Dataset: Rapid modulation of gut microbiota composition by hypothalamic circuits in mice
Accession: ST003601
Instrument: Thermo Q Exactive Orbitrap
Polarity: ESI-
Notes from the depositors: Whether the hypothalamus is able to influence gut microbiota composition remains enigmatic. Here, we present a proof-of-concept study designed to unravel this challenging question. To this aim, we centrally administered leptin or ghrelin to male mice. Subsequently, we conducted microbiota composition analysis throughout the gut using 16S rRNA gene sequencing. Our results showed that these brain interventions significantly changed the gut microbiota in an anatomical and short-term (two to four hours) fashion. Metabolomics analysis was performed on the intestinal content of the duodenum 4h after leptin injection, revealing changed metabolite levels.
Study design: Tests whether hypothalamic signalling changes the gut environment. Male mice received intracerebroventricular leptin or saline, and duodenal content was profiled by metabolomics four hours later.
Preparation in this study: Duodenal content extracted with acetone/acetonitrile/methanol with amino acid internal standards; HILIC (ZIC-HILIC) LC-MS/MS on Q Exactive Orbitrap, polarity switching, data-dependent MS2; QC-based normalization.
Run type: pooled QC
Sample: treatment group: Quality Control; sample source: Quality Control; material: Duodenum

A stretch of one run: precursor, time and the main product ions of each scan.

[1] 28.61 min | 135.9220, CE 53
61.988 999, 91.991 230, 86.710 120, 100.323 92, 80.345 82, 90.770 80

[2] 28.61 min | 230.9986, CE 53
68.996 999, 91.991 256, 202.378 160, 68.477 153, 68.999 149, 75.508 147, 70.719 141, 90.242 140, 50.701 131

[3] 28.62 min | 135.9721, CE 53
61.988 999, 135.972 180, 121.009 105, 73.379 95, 51.489 86

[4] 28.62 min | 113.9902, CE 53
69.999 999, 68.996 705, 97.335 637, 83.582 566, 75.383 561, 58.045 478, 51.544 440

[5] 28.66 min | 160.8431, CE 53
160.843 999, 91.990 66, 57.242 36, 118.703 36, 57.550 36, 77.960 35, 52.632 34

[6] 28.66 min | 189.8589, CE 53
61.988 999, 143.866 551, 161.877 373, 189.859 55, 91.989 33, 133.128 21

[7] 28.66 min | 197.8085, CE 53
61.988 999, 162.840 677, 197.808 386, 160.844 294, 161.851 215, 147.867 207, 54.085 144

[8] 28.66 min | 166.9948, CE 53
68.996 999, 100.962 254, 83.053 223, 55.479 192, 58.666 175, 59.497 172

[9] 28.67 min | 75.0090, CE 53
75.009 999, 69.798 170

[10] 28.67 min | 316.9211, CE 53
61.988 999, 91.992 186, 214.991 69, 220.507 63, 51.170 58

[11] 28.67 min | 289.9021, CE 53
61.988 999, 279.892 133, 91.992 120, 107.065 113, 153.820 108, 75.936 100

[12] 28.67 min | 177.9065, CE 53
61.988 999, 73.591 130, 88.240 114, 128.118 114, 72.585 113, 78.191 108, 78.340 102, 50.855 100, 52.858 97
